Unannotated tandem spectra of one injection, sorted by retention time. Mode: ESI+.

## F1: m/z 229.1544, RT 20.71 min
55.0000(14)
56.9970(8)
69.0061(24)
71.0400(4)
73.0410(5)
88.0091(8)
95.0271(10)
100.1070(100)
101.0930(5)
104.9260(4)
108.1080(18)
110.9231(5)
114.0440(14)
115.1270(10)
151.0150(9)
159.0880(6)
173.0910(5)
183.0620(7)

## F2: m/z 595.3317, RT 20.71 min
73.0281(3)
184.0510(7)
223.0490(3)
225.1130(2)
281.1020(5)
284.9951(4)
286.2580(100)
299.0350(17)
329.2570(3)
355.0050(17)
409.4060(3)
483.2490(5)
493.4190(3)
521.1110(2)
539.2780(9)
567.0331(3)
577.5190(7)
578.3000(42)

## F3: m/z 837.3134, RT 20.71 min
81.0641(15)
83.0341(20)
97.0680(22)
109.0310(13)
165.1580(12)
184.1660(34)
197.0070(11)
263.2831(73)
267.3210(100)
281.2940(81)
300.8151(21)
302.0891(17)
310.3640(17)
512.4700(32)
654.6890(33)
764.1021(19)
802.1370(14)
819.4150(14)

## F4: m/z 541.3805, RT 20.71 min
123.0750(7)
283.2140(3)
284.2831(2)
340.2820(13)
341.3260(34)
367.3100(2)
373.2180(10)
429.2491(74)
485.3061(100)

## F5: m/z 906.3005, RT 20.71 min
80.9010(13)
83.0800(17)
91.1080(18)
95.0571(21)
97.0900(26)
109.0960(13)
149.0001(16)
184.0961(28)
221.0320(22)
225.0651(28)
238.9230(20)
284.9650(18)
299.1090(42)
341.0720(14)
355.0840(100)
359.0410(76)
429.0050(43)
590.0500(49)

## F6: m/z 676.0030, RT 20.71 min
69.0110(7)
83.0180(9)
97.0471(11)
135.1110(10)
184.1250(61)
185.0381(9)
216.1980(37)
321.3411(26)
338.3040(100)
383.6980(22)
398.7480(16)
426.0060(14)
440.7950(9)
467.7831(33)
483.0110(7)
509.9240(32)
524.9180(19)
551.9860(38)

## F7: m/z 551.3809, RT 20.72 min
104.1210(53)
149.0310(14)
167.0100(10)
221.0650(32)
222.0480(29)
224.9850(27)
226.0201(13)
239.0380(54)
240.0891(31)
295.0481(14)
296.0630(19)
299.0430(12)
299.9860(12)
370.0970(16)
383.2061(18)
439.1901(38)
492.3781(100)
495.2770(17)

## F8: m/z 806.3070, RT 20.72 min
70.9960(7)
73.9560(8)
83.0680(16)
85.9880(12)
95.0500(16)
97.0230(20)
109.1330(100)
109.9830(46)
152.1800(9)
153.1471(11)
170.2030(37)
184.0701(63)
185.1160(7)
188.1061(8)
490.0760(33)
490.9100(25)
491.2601(21)
748.7030(8)

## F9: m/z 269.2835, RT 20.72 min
54.9461(47)
56.9750(21)
68.9990(25)
71.0721(6)
81.0330(7)
83.1051(18)
85.0831(5)
95.0810(4)
99.0331(100)
109.1360(5)
111.1130(5)
121.0440(3)
123.1110(5)
125.1680(4)
185.0580(3)
195.2270(3)
213.1800(4)
251.0900(3)

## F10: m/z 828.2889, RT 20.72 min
81.0650(3)
124.0431(5)
184.0130(7)
557.0760(7)
557.9531(5)
585.1010(4)
598.0870(4)
598.6951(3)
599.1210(5)
613.0460(2)
642.1180(3)
670.1700(41)
671.1520(100)
811.3680(5)

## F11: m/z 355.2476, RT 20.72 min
56.9770(22)
67.0261(18)
71.0050(19)
73.0460(74)
81.0900(7)
85.1160(12)
90.9540(58)
95.0640(13)
97.1111(7)
99.0581(10)
113.0480(9)
123.0810(6)
149.1010(6)
151.1240(7)
248.9770(8)
267.1700(10)
269.0110(19)
284.9760(100)

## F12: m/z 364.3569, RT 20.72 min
57.0011(98)
66.9780(30)
68.9281(48)
71.0350(27)
80.9240(61)
83.0640(51)
95.0510(69)
97.1260(60)
109.0630(53)
110.9111(27)
121.1281(51)
123.0940(52)
149.9021(46)
252.0090(64)
308.1450(33)
329.2201(28)
346.2810(42)
347.3400(100)

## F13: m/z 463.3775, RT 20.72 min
56.9711(15)
71.0041(19)
72.9800(13)
81.0450(12)
95.0460(15)
111.1370(12)
125.1100(19)
127.0760(14)
149.0020(15)
167.1001(20)
177.0150(16)
342.0100(15)
359.0320(34)
359.9630(100)
403.4571(22)
407.3200(65)
430.1631(36)
445.4160(35)

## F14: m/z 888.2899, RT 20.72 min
81.0120(8)
83.0701(7)
84.0400(4)
95.0381(8)
97.1230(14)
98.1331(5)
102.0551(3)
104.0491(4)
109.0540(15)
110.0440(6)
112.1220(3)
123.1330(8)
152.0460(4)
166.0501(4)
249.3140(5)
268.2121(9)
310.2950(52)
311.3530(100)

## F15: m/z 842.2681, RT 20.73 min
125.1011(20)
184.0880(100)
195.1221(11)
207.9860(12)
262.1720(53)
277.2661(13)
286.2920(22)
291.1011(13)
357.8871(15)
398.8930(12)
400.7660(13)
502.5050(17)
571.0151(16)
600.0610(89)
655.9750(19)
703.8320(12)
782.4531(16)
824.4691(17)

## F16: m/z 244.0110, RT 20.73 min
54.9751(73)
56.9241(3)
73.0020(24)
83.0771(100)
84.9400(4)
102.9480(3)
108.9851(3)
111.9870(8)
114.0460(3)
121.0890(5)
132.0370(5)
159.9200(18)
161.9131(3)
188.1071(10)
198.1311(3)
216.0410(12)
225.8920(3)
226.2290(10)

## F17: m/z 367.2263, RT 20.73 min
56.9380(37)
81.0691(11)
83.0990(13)
95.1080(16)
97.0950(12)
121.0780(10)
158.9821(26)
161.0631(14)
173.0990(11)
197.0700(100)
213.2090(11)
227.2120(12)
241.2000(9)
255.0621(25)
293.2030(15)
311.1711(32)
339.2090(12)
349.2050(40)

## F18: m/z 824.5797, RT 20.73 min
86.0711(6)
87.0620(3)
96.9580(2)
104.1060(5)
109.0770(12)
109.9950(7)
147.0150(4)
152.0370(2)
169.9610(4)
171.0291(3)
184.1051(100)
489.9210(4)
512.3380(4)
512.6931(4)
535.0400(3)
641.5881(23)
765.6071(5)
806.6310(5)

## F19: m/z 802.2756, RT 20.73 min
68.9890(4)
81.0371(4)
83.0800(7)
86.0110(6)
95.1110(9)
97.1030(7)
109.1350(7)
184.0271(100)
185.0350(4)
197.1480(5)
245.1911(3)
263.2000(17)
265.2900(5)
280.2640(19)
306.1701(5)
324.2880(8)
590.1550(5)
784.4960(8)

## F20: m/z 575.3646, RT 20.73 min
94.9970(3)
184.0000(2)
313.1181(2)
385.3630(2)
407.0960(3)
441.3051(4)
463.2040(37)
501.4090(5)
519.3691(100)
557.4270(6)

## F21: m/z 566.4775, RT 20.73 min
85.1060(3)
104.0230(6)
123.0630(9)
135.1310(5)
147.1130(9)
149.0490(3)
161.0901(8)
233.2691(4)
243.1960(4)
257.1050(3)
259.2150(3)
311.2501(7)
368.3380(45)
369.2900(100)
410.2840(3)
425.2450(3)
507.3140(7)
510.3711(7)

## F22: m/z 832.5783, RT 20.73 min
86.0210(5)
184.0511(100)
184.9891(5)
221.2350(4)
250.2301(4)
298.9130(7)
299.2520(3)
355.0751(9)
355.3970(4)
413.2180(3)
414.1740(3)
441.3190(4)
442.4100(6)
472.2271(4)
490.4880(14)
649.5040(18)
773.4860(3)
814.5660(4)

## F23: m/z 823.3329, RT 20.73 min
81.0820(12)
83.0410(12)
85.0590(16)
97.1100(33)
144.1080(21)
152.0431(23)
170.1200(100)
184.0400(49)
188.1050(39)
485.2280(12)
489.8130(55)
490.1270(76)
490.5461(28)
534.1130(45)
618.0150(30)
618.4850(21)
640.6410(20)
751.1461(13)

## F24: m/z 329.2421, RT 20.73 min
57.0010(23)
57.9911(7)
71.0151(6)
81.0880(6)
98.9641(100)
109.0810(8)
123.0800(10)
133.0610(6)
149.0340(6)
159.0370(10)
161.0220(6)
174.9340(12)
176.9430(8)
187.1030(11)
222.1121(11)
240.0880(12)
269.1350(6)
311.3590(7)

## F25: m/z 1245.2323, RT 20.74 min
104.0951(89)
160.8660(36)
226.1450(34)
228.9521(29)
356.1731(44)
512.3980(100)
513.2640(45)
520.6600(33)
524.8590(72)
633.4360(78)
636.2551(45)
670.5330(32)
695.9310(38)
759.4590(31)
817.5810(40)
868.7050(30)
892.5621(42)
1149.6860(29)

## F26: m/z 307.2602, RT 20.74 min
55.0171(13)
56.8990(62)
59.0080(37)
69.0400(21)
73.0230(20)
81.0360(30)
85.0160(14)
95.0100(29)
97.1181(20)
101.0101(100)
107.1271(15)
111.1350(15)
112.1170(21)
121.0430(20)
129.1460(23)
133.1060(13)
171.0720(14)
290.2100(31)

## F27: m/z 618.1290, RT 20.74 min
68.9751(5)
74.0220(14)
97.0220(30)
114.0971(13)
140.0720(8)
158.0921(14)
356.8510(5)
357.6890(6)
384.8220(7)
385.7981(16)
400.7900(10)
427.8090(14)
469.8250(13)
490.1030(100)
526.8621(6)
533.9580(42)
553.9340(6)
574.1080(9)

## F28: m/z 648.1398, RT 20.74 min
66.9840(39)
81.0740(5)
83.0761(4)
84.9830(4)
109.1121(100)
127.1060(9)
140.0730(2)
144.1070(10)
152.1530(9)
170.0600(49)
183.9921(13)
188.0961(16)

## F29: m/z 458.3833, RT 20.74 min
56.9540(19)
89.0100(8)
109.1140(13)
121.0321(10)
127.1131(100)
153.0421(19)
179.1760(9)
181.0950(46)
185.0960(12)
199.1510(25)
203.1400(44)
255.1150(12)
308.2881(40)
311.2050(36)
315.1340(9)
339.1430(10)
367.2861(29)
402.2340(45)

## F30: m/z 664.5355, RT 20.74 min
183.9731(7)
227.2361(100)
227.8221(4)
439.2321(7)
440.2010(11)
495.2141(6)
496.3140(22)
540.9160(5)
551.3920(4)
552.3251(23)
608.4430(10)

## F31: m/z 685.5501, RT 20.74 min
123.1191(3)
148.9411(3)
154.8980(3)
184.0670(25)
202.2421(4)
225.0940(3)
239.0130(3)
272.2661(3)
341.3520(3)
354.9340(4)
358.7480(2)
359.0940(3)
429.2130(4)
430.3290(3)
554.1630(4)
570.6650(100)
573.3411(2)
629.3851(8)

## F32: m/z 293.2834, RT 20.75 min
56.9691(14)
58.9980(6)
69.0421(8)
71.0350(13)
81.0860(10)
83.1130(7)
85.0770(6)
95.0910(12)
97.0441(8)
101.0751(37)
109.0441(10)
111.0800(5)
121.1060(6)
123.0120(72)
149.0170(100)
197.0421(12)
236.9840(5)
275.1941(11)

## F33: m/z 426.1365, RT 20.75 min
56.9950(27)
71.0551(18)
81.0440(24)
83.0421(34)
85.0010(22)
95.0651(41)
97.0401(17)
100.9851(23)
123.1110(25)
228.8050(48)
229.2080(35)
270.8741(71)
288.9580(17)
326.2701(36)
355.7270(85)
370.2810(100)
384.0510(22)
408.3391(20)

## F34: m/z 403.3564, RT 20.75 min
57.0111(17)
70.9570(21)
81.0760(12)
95.0851(19)
97.0860(18)
99.0281(16)
109.0881(12)
123.1131(11)
221.1160(17)
223.0070(15)
225.0421(26)
227.0381(26)
238.9590(14)
241.0410(22)
295.2870(17)
297.2080(19)
369.3430(100)
386.3070(16)

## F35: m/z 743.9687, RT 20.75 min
240.1580(14)
355.0461(21)
384.7931(20)
412.7271(65)
454.7990(36)
468.9241(18)
483.6790(15)
489.7320(26)
490.1920(19)
496.8590(36)
511.7701(46)
512.1280(40)
525.9111(21)
533.7610(16)
539.0120(100)
578.8571(14)
620.1201(15)
620.9020(81)

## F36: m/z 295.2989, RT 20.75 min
54.9921(3)
57.0051(16)
69.0360(5)
71.0321(4)
73.0731(23)
81.0950(4)
83.0070(4)
84.9760(4)
91.0311(19)
95.0311(6)
97.0991(4)
109.0910(4)
221.1111(5)
225.0430(100)
227.0220(15)
239.1730(3)
249.1950(3)
277.2310(4)

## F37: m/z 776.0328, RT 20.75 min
86.9861(58)
184.0660(74)
298.9490(19)
355.0450(45)
356.8841(15)
384.7031(33)
426.8021(69)
441.8340(33)
468.7190(30)
469.0330(22)
511.0511(100)
514.7200(43)
542.9320(38)
552.9450(15)
578.9221(41)
591.9551(18)
605.9660(24)
716.1860(44)

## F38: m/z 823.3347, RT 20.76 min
71.0650(3)
85.9880(8)
96.9980(3)
109.0680(25)
110.0470(8)
146.9440(4)
170.1141(15)
171.1750(8)
183.7770(4)
184.1181(100)
490.0750(12)
491.0850(6)
619.4081(3)
636.5131(3)
641.5200(38)
765.4570(12)
773.3550(3)
806.7061(4)

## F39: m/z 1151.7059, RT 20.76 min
120.9550(3)
214.0990(2)
236.2510(2)
250.2980(10)
256.1750(3)
262.3030(100)
262.9861(3)
273.9420(7)
280.2820(14)
292.1971(3)
500.5291(16)
502.3711(3)
518.5540(51)
680.5350(5)
680.8600(3)
842.8121(4)

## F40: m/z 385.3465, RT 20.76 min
57.0180(82)
66.9680(13)
69.0791(21)
71.0741(64)
81.0520(38)
83.0851(29)
85.1040(39)
95.1000(59)
97.0581(34)
109.0950(34)
111.0780(15)
123.1250(23)
137.1270(11)
224.9950(14)
227.0400(23)
313.2270(15)
331.1420(24)
369.4200(100)

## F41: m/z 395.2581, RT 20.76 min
56.9650(19)
69.0350(10)
71.1000(7)
82.9881(6)
85.0480(8)
94.9420(9)
97.0690(11)
109.1170(5)
111.0611(6)
121.1261(7)
123.1590(7)
125.1180(4)
136.9990(6)
283.1610(27)
303.1551(4)
339.2260(100)
362.2040(6)
377.2770(12)

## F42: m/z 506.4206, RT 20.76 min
71.0690(13)
72.8870(5)
74.0200(17)
88.0600(100)
149.1750(9)
165.0881(7)
167.0741(4)
237.8480(4)
240.2040(4)
365.3080(8)
377.0800(7)
429.0510(7)
447.1420(6)
450.3321(8)
470.0430(5)
470.4220(7)
488.4190(7)
489.1711(4)

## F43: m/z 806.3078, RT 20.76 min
86.0991(8)
97.0580(4)
109.0041(14)
110.0780(6)
146.9330(4)
171.0981(4)
184.0930(100)
185.1610(3)
489.7370(4)
490.1520(8)
491.0981(4)
535.0421(3)
603.5801(4)
625.5361(5)
636.0840(5)
749.5081(4)
773.3160(12)
790.5250(3)

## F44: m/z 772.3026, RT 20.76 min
68.9461(27)
83.0390(27)
97.0971(26)
98.1031(14)
184.0511(33)
225.1131(13)
239.1120(16)
268.1960(20)
269.2940(27)
294.1671(15)
295.1230(29)
314.3091(26)
490.0860(100)
491.1320(63)
533.9390(24)
534.3380(14)
535.0180(31)
756.3281(78)

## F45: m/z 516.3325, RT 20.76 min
67.0120(5)
74.0581(13)
85.0730(12)
102.1200(100)
119.0250(32)
120.9591(6)
132.9581(8)
146.9720(6)
215.1401(7)
369.3340(21)
404.2241(13)
415.3310(8)
443.3560(10)
457.1091(10)
460.2370(22)
481.4900(24)
499.2220(10)
499.5250(10)

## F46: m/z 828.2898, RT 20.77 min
184.0741(100)
208.0840(4)
221.9540(3)
314.3391(7)
501.2030(3)
570.8600(4)
590.2330(3)
598.0210(3)
599.1221(4)
600.2120(7)
630.3900(4)
647.6600(9)
670.0220(6)
670.8521(18)
671.3101(27)
672.1340(43)
685.4841(3)
812.3630(7)

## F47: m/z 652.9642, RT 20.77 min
357.7370(12)
399.6850(8)
400.7851(16)
401.8181(10)
427.9680(23)
442.7650(23)
469.9020(34)
484.8010(14)
485.1040(10)
511.8690(49)
525.1301(15)
526.8980(38)
529.8401(12)
554.0150(100)
581.2690(60)
581.6990(16)
586.1570(20)
637.3690(28)

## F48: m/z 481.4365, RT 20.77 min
66.9291(4)
80.9801(4)
95.0520(5)
97.1100(4)
109.0890(3)
121.0711(3)
134.9540(3)
137.1070(2)
141.9751(3)
154.0791(7)
179.1270(3)
311.3080(8)
368.3410(100)
421.3670(27)
425.0391(3)
445.3890(16)
446.2320(3)
463.3000(5)

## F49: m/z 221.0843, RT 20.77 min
54.9800(3)
56.9891(6)
69.0770(4)
72.9491(20)
75.0211(9)
81.0380(4)
82.9921(4)
91.0451(18)
92.9860(8)
95.0471(6)
97.1050(5)
121.0370(3)
135.0580(4)
149.0550(100)
167.0260(3)
177.0340(6)
181.1081(5)
209.0990(7)

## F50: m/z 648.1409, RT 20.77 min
66.9770(42)
67.8951(13)
83.1020(8)
109.0770(100)
110.1030(78)
127.1500(10)
144.1581(11)
152.1791(9)
170.1061(38)
171.0891(34)
177.0891(4)
184.0320(19)
188.0360(16)
356.7810(9)
420.9970(5)
422.8770(6)
461.3421(9)
464.9890(5)

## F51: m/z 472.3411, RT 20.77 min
70.9530(6)
91.0380(43)
95.0330(5)
109.1361(5)
122.9830(6)
127.0530(8)
138.9900(9)
158.9840(97)
167.1381(7)
173.1640(6)
177.0141(100)
213.0370(4)
216.0691(4)
231.1261(6)
334.8040(5)
339.4071(4)
360.1571(8)
416.2020(8)

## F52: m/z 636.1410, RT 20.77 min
84.0050(10)
112.1540(8)
140.0901(97)
146.9571(10)
184.0200(14)
355.6690(7)
385.8401(6)
399.9480(5)
427.8790(6)
442.7851(9)
469.7160(11)
483.7740(4)
484.7480(7)
511.9550(10)
512.5660(100)
526.9460(6)
554.1560(5)
618.2710(4)

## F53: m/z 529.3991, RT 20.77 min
86.0790(5)
104.1311(69)
184.0331(100)
346.2570(3)
473.3470(7)
511.3890(19)

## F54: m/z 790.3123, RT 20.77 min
69.0150(17)
83.0790(22)
84.1000(12)
97.0540(21)
98.1070(11)
111.0480(12)
184.1320(20)
268.2930(18)
269.3061(24)
294.2590(11)
295.2501(32)
490.0120(100)
491.1240(48)
533.9901(41)
534.4540(12)
535.0630(31)
729.4250(9)
773.3590(90)

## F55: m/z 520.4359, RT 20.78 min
85.0580(3)
86.1161(7)
104.0591(63)
158.9990(3)
184.0161(100)
300.1280(2)
383.3260(4)
502.3430(12)

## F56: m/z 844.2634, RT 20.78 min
74.0561(29)
83.0240(26)
97.0970(24)
184.0711(59)
265.1640(14)
266.0840(14)
308.0901(11)
479.5701(9)
584.8041(9)
589.9921(100)
601.0560(16)
603.9280(9)
634.0180(17)
644.0121(40)
661.4581(13)
712.3340(8)
759.4841(9)
785.4700(11)

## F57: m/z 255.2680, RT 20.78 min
54.9100(51)
56.9880(70)
69.0311(100)
81.0591(17)
83.0870(62)
85.0310(16)
95.0770(19)
97.1060(47)
109.0530(24)
111.0841(24)
121.0420(15)
149.0871(14)
157.0140(22)
173.0541(18)
195.1151(22)
199.1120(55)
213.0330(22)
237.1850(26)

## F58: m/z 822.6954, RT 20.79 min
82.9791(4)
86.0571(9)
87.0290(4)
103.9510(3)
107.9551(2)
131.1040(5)
149.0810(3)
175.1780(2)
184.0610(100)
360.1760(12)
484.9790(2)
485.4150(32)
485.8720(2)
490.3011(2)
639.2980(8)
639.6201(14)
763.6201(7)
804.7900(4)

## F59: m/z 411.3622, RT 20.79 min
57.0180(34)
68.8921(18)
73.9731(100)
81.0240(23)
83.0310(23)
85.0571(17)
95.1121(37)
96.9950(23)
109.0180(38)
121.0721(20)
123.1130(30)
133.0240(17)
285.0680(14)
299.1800(23)
327.1200(55)
355.2100(29)
369.3210(14)
393.3750(19)

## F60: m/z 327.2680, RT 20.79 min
56.9901(100)
66.9471(14)
71.0950(9)
81.0510(9)
83.0120(8)
85.0420(9)
95.0260(17)
98.9290(82)
109.0900(20)
127.1340(40)
153.0371(19)
171.1670(11)
174.9660(16)
214.9801(12)
229.1350(13)
233.0220(37)
251.0430(22)
309.1560(11)

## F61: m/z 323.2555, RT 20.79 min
54.9660(29)
56.9821(100)
67.0040(30)
70.9650(82)
80.9690(63)
83.1160(51)
85.0471(56)
95.0850(95)
96.9880(45)
98.9501(37)
109.0451(52)
111.1341(35)
123.1520(72)
137.0670(52)
164.8901(24)
227.0290(43)
263.1660(32)
305.1210(46)

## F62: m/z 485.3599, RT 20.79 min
60.0050(7)
61.9920(6)
69.0100(6)
82.9630(5)
85.0371(6)
109.0780(6)
110.9910(11)
121.0310(9)
133.1121(5)
139.0400(12)
157.1170(32)
315.3440(5)
319.1421(12)
346.3660(100)
362.2241(5)
375.1740(51)
431.2320(46)
469.3111(19)

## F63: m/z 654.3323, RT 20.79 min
80.9091(4)
95.0180(4)
236.2830(8)
242.0101(5)
337.0921(5)
356.8091(4)
365.3060(6)
393.0360(6)
396.4801(5)
464.3721(5)
469.2450(5)
474.9190(3)
525.2070(18)
554.0060(4)
581.2521(100)
583.4811(10)
601.5540(5)
637.3511(67)

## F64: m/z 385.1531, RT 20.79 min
57.0171(75)
67.0270(16)
69.0421(24)
71.0721(58)
81.0710(31)
83.0380(36)
85.1021(36)
95.0871(62)
109.1141(37)
111.1260(19)
123.1390(18)
151.0400(15)
225.1140(20)
226.9420(25)
240.9931(15)
313.2811(17)
331.1960(28)
369.3420(100)

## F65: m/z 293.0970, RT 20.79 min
56.9860(8)
58.9600(6)
69.0811(8)
70.9881(10)
83.0210(6)
95.1190(12)
97.0250(6)
101.0991(46)
110.9840(4)
121.0780(8)
122.9420(57)
135.0431(5)
149.0240(100)
177.1021(4)
187.1791(4)
196.9951(14)
209.1111(4)
275.2340(8)

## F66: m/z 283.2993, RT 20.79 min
54.9380(11)
56.9741(2)
88.0741(37)
142.1320(100)

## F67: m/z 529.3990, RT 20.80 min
86.0840(5)
87.0540(2)
184.0490(100)
185.0260(30)
216.9970(3)
369.3610(2)
418.1721(2)
457.3610(6)
474.4340(6)
512.4141(23)
513.3610(6)

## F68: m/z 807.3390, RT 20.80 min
81.0190(13)
95.0910(9)
97.0681(29)
109.0810(26)
110.0051(13)
111.0571(9)
169.9880(9)
184.0121(74)
268.2350(19)
294.2850(38)
490.0070(95)
490.7751(11)
533.5820(8)
533.9510(30)
534.2660(33)
702.2180(7)
728.3411(7)
772.3970(100)

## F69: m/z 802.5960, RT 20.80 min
86.1001(3)
184.0240(100)
185.0520(11)
785.6420(10)

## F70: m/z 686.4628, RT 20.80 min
73.0111(5)
111.0171(4)
133.0531(100)
184.0480(18)
239.0971(6)
279.0810(11)
286.3190(11)
342.6901(5)
359.1041(12)
360.1740(7)
361.0200(14)
385.3070(10)
429.0401(4)
431.0710(14)
517.4460(10)
535.3920(14)
571.5651(42)
630.3940(6)

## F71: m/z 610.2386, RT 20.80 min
72.9870(9)
91.0230(6)
149.0270(7)
151.0140(6)
167.0080(9)
221.0890(9)
223.0811(7)
239.0161(15)
281.0870(8)
284.9400(15)
299.0500(58)
355.1320(100)
358.9750(7)
371.1320(6)
415.0390(15)
497.2660(12)
498.2950(25)
554.4200(15)

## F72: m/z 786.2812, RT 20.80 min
80.9881(4)
83.0621(2)
86.0830(4)
97.0160(3)
109.1141(4)
121.1331(2)
125.0411(2)
135.0720(4)
184.0701(100)
185.0921(6)
186.0421(4)
264.2130(11)
265.1671(21)
290.1850(5)
308.2880(14)

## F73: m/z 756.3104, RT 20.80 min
74.0920(3)
85.0301(4)
184.1010(31)
300.0991(6)
314.3860(100)
314.9331(10)
354.6840(3)
414.4351(3)
442.4280(3)
503.8210(3)
504.3781(3)
571.6810(7)
654.0291(6)
696.4820(3)
714.2260(4)
738.1560(10)
738.4791(4)
738.8230(3)

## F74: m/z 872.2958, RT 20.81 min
81.0050(4)
83.0640(15)
97.1160(16)
102.0671(5)
111.0620(5)
125.0810(3)
168.0180(4)
184.0610(9)
212.2041(3)
252.1151(4)
268.2580(30)
294.3151(19)
312.1160(4)
590.0610(100)
590.6610(7)
622.0280(3)
634.1000(28)
774.1821(4)

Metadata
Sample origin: Homo sapiens
MS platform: Orbitrap Eclipse
Preparation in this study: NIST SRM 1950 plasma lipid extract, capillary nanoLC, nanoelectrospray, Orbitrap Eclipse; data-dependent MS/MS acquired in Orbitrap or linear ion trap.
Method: MS/MS in quadrupole linear ion trap
Material: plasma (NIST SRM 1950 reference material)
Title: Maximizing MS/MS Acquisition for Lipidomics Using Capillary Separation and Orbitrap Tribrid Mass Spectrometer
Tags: lipidomics, nanoLC, tribrid instrument
